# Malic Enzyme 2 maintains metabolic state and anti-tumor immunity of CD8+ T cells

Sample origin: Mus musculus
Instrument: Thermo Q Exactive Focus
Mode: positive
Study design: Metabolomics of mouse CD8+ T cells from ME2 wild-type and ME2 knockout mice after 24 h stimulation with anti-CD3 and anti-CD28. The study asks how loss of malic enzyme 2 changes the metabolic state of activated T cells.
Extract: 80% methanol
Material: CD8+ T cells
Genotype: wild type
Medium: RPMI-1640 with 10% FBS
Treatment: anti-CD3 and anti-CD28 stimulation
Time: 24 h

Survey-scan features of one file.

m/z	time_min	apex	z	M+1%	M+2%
158.012	9.42	5.6e6	1	5	1
140.002	9.44	1.4e7	1	5	1
165.051	9.44	3.1e6	1	8	16
140.002	9.48	1.4e7	-	-	-
118.086	9.58	3.8e6	-	-	-
140.002	9.61	6.6e6	-	-	-
126.022	9.64	5.9e6	-	-	-
126.022	9.70	8.7e6	-	-	-
126.022	9.73	1.0e7	-	-	-
335.106	9.73	2.5e6	1	17	4
118.086	9.76	4.5e6	-	-	-
232.154	9.77	5.7e6	1	10	-
353.117	9.77	4.5e6	1	18	4
126.022	9.79	1.1e7	1	2	5
166.086	9.79	5.5e6	1	10	-
86.096	9.79	2.6e6	-	-	-
120.081	9.79	2.5e6	1	9	-
132.102	9.85	7.3e6	-	-	-
86.096	9.85	3.5e6	-	-	-
132.102	9.89	8.7e6	-	-	-
86.096	9.89	3.7e6	-	-	-
118.086	9.96	6.4e6	-	-	-
86.096	9.96	4.1e6	-	-	-
86.096	10.05	5.3e6	-	-	-
132.102	10.09	1.5e7	1	0	-
86.096	10.09	7.1e6	1	6	-
118.086	10.20	9.5e6	-	-	-
86.096	10.20	6.9e6	-	-	-
132.102	10.23	8.7e6	-	-	-
132.102	10.37	6.0e6	-	-	-
118.086	10.47	1.1e7	-	-	-
132.102	10.52	9.9e6	-	-	-
86.096	10.52	6.1e6	-	-	-
74.096	10.53	2.6e6	1	5	-
140.002	10.55	7.4e6	-	-	-
132.102	10.58	9.7e6	-	-	-
86.096	10.59	5.9e6	-	-	-
118.086	10.61	1.2e7	-	-	-
140.002	10.63	9.6e6	-	-	-
104.992	10.63	4.0e6	-	-	-
104.992	10.72	4.8e6	-	-	-
98.975	10.76	2.4e6	1	3	-
118.086	10.78	1.4e7	-	-	-
181.028	10.78	8.2e6	-	-	-
104.992	10.82	5.3e6	-	-	-
140.002	10.84	1.7e7	1	4	1
181.028	10.84	9.4e6	1	7	-
158.012	10.84	6.9e6	1	5	1
262.982	10.84	3.5e6	-	-	-
180.978	10.84	3.2e6	-	-	-
98.975	10.84	2.8e6	-	-	-
126.022	10.85	5.1e6	-	-	-
188.176	10.85	4.0e6	1	10	-
165.051	10.85	3.9e6	1	6	16
118.086	10.87	1.9e7	-	-	-
118.086	10.91	4.9e7	-	-	-
126.022	10.91	8.5e6	-	-	-
74.096	10.93	3.0e6	1	5	-
140.068	10.96	9.6e6	1	5	-
119.090	10.96	3.8e6	1	2	-
118.086	10.97	6.8e7	1	0	-
104.992	11.02	4.6e6	-	-	-
140.002	11.19	1.4e7	-	-	-
126.022	11.19	4.1e6	-	-	-
140.002	11.23	1.5e7	-	-	-
158.013	11.23	6.0e6	-	-	-
126.022	11.23	5.1e6	-	-	-
98.975	11.23	2.5e6	-	-	-
104.992	11.25	5.4e6	-	-	-
104.107	11.42	8.9e7	-	-	-
98.975	11.45	2.4e6	-	-	-
104.107	11.46	1.1e8	1	6	-
181.028	11.46	8.9e6	-	-	-
158.012	11.46	6.0e6	-	-	-
126.022	11.49	1.3e7	-	-	-
104.107	11.54	1.1e8	-	-	-
104.107	11.58	1.2e8	1	0	-
126.022	11.58	1.5e7	-	-	-
104.992	11.58	4.7e6	-	-	-
104.107	11.61	9.9e7	1	0	-
105.110	11.61	5.0e6	-	-	-
142.134	11.63	2.5e6	1	10	-
125.107	11.63	2.4e6	-	-	-
215.100	11.66	2.8e6	1	8	-
122.081	11.66	2.5e6	-	-	-
193.118	11.70	1.9e7	1	0	-
148.004	11.70	3.0e6	-	-	-
126.022	11.72	2.4e7	1	2	4
169.986	11.72	2.9e6	-	-	-
104.107	11.76	1.8e7	-	-	-
122.081	11.76	5.9e6	-	-	-
104.107	11.78	1.3e7	-	-	-
116.071	11.78	5.2e6	-	-	-
118.086	11.80	3.4e6	1	6	-
104.107	11.81	1.4e7	-	-	-
72.081	11.81	3.5e6	-	-	-
116.071	11.83	5.7e6	-	-	-
140.002	11.87	6.5e6	-	-	-
104.992	11.87	3.0e6	-	-	-
158.012	11.87	2.9e6	-	-	-
181.028	11.89	3.7e6	-	-	-
72.081	11.90	2.6e6	-	-	-
204.123	11.92	1.8e8	1	10	1
122.081	11.93	2.0e7	-	-	-
104.107	11.95	7.3e6	-	-	-
122.081	12.01	3.4e7	-	-	-
205.068	12.02	7.9e6	-	-	-
116.071	12.04	8.8e6	-	-	-
116.071	12.07	8.7e6	-	-	-
122.081	12.10	7.2e7	-	-	-
104.071	12.10	6.1e6	-	-	-
144.063	12.17	3.3e6	1	5	-
122.081	12.19	1.6e8	1	4	1
104.071	12.19	1.4e7	1	4	-
122.081	12.23	1.5e8	-	-	-
383.116	12.26	4.5e6	1	13	-
203.053	12.28	2.6e7	1	7	1
116.071	12.30	3.0e7	-	-	-
70.065	12.34	2.6e6	1	10	-
116.071	12.36	3.7e7	1	5	-
248.149	12.42	3.8e6	1	12	-
240.095	12.45	1.6e7	1	9	1
181.028	12.45	2.9e6	-	-	-
140.002	12.51	5.7e6	-	-	-
122.081	12.55	5.3e6	-	-	-
181.028	12.72	2.7e6	-	-	-
140.002	12.74	6.3e6	-	-	-
74.096	12.79	2.4e6	-	-	-
140.002	12.86	6.8e6	-	-	-
160.108	12.96	4.1e6	1	7	-
74.096	12.98	3.0e6	-	-	-
181.028	12.98	2.9e6	-	-	-
74.096	13.14	3.5e6	-	-	-
181.028	13.14	3.3e6	-	-	-
181.028	13.24	3.4e6	-	-	-
140.002	13.28	8.2e6	-	-	-
132.066	13.30	3.1e6	-	-	-
132.077	13.34	3.3e6	-	-	-
181.028	13.41	4.0e6	-	-	-
132.077	13.43	5.0e6	-	-	-
308.091	13.45	1.5e7	-	-	-
106.086	13.47	4.2e6	-	-	-
148.060	13.49	6.8e6	1	6	1
330.073	13.49	4.0e6	-	-	-
158.012	13.49	3.1e6	-	-	-
140.002	13.51	1.2e7	-	-	-
132.066	13.53	6.4e6	1	6	-
106.086	13.58	5.6e6	-	-	-
74.096	13.58	3.9e6	-	-	-
181.028	13.60	5.7e6	-	-	-
158.012	13.60	3.5e6	-	-	-
98.975	13.62	2.4e6	-	-	-
162.112	13.66	1.0e8	1	0	1
163.116	13.66	7.8e6	1	4	-
140.002	13.68	1.6e7	-	-	-
181.028	13.68	6.1e6	-	-	-
158.012	13.73	3.9e6	1	5	-
98.975	13.73	2.7e6	-	-	-
140.002	13.75	1.6e7	-	-	-
147.076	13.75	4.7e6	-	-	-
169.058	13.75	3.8e6	-	-	-
74.096	13.75	3.7e6	-	-	-
130.050	13.75	2.9e6	-	-	-
140.002	13.84	1.6e7	-	-	-
181.028	13.84	5.6e6	-	-	-
76.039	13.84	3.2e6	-	-	-
90.055	13.84	2.7e6	-	-	-
147.076	13.86	1.0e7	-	-	-
74.096	13.86	3.9e6	1	6	-
158.012	13.86	3.7e6	-	-	-
130.050	13.88	1.2e7	-	-	-
169.058	13.92	1.0e7	1	6	-
84.044	13.92	7.9e6	-	-	-
147.076	13.94	3.3e7	1	5	1
229.155	13.94	4.4e6	1	11	-
333.060	13.94	2.4e6	-	-	-
148.060	13.96	7.5e7	1	6	1
330.073	13.96	1.6e7	1	11	5
104.071	13.96	5.0e6	1	4	-
102.055	13.96	4.7e6	-	-	-
352.055	13.96	2.5e6	-	-	-
308.091	13.98	8.3e7	1	11	5
346.047	13.98	1.1e7	-	-	-
185.032	13.98	5.5e6	1	5	-
74.096	13.98	4.3e6	-	-	-
140.002	14.00	1.4e7	-	-	-
133.061	14.00	5.4e6	1	5	-
136.940	14.05	1.4e7	-	-	-
146.118	14.08	1.2e7	1	6	-
134.045	14.10	9.9e6	1	5	-
296.066	14.12	3.9e7	1	9	7
258.110	14.12	3.5e7	1	9	1
209.956	14.12	6.5e6	-	-	-
247.912	14.12	3.8e6	-	-	-
280.092	14.12	2.5e6	1	7	-
94.930	14.15	1.2e7	-	-	-
160.133	14.19	1.5e7	1	9	-
216.063	14.19	3.3e6	-	-	-
306.075	14.19	3.3e6	1	12	-
361.058	14.19	3.1e6	1	11	-
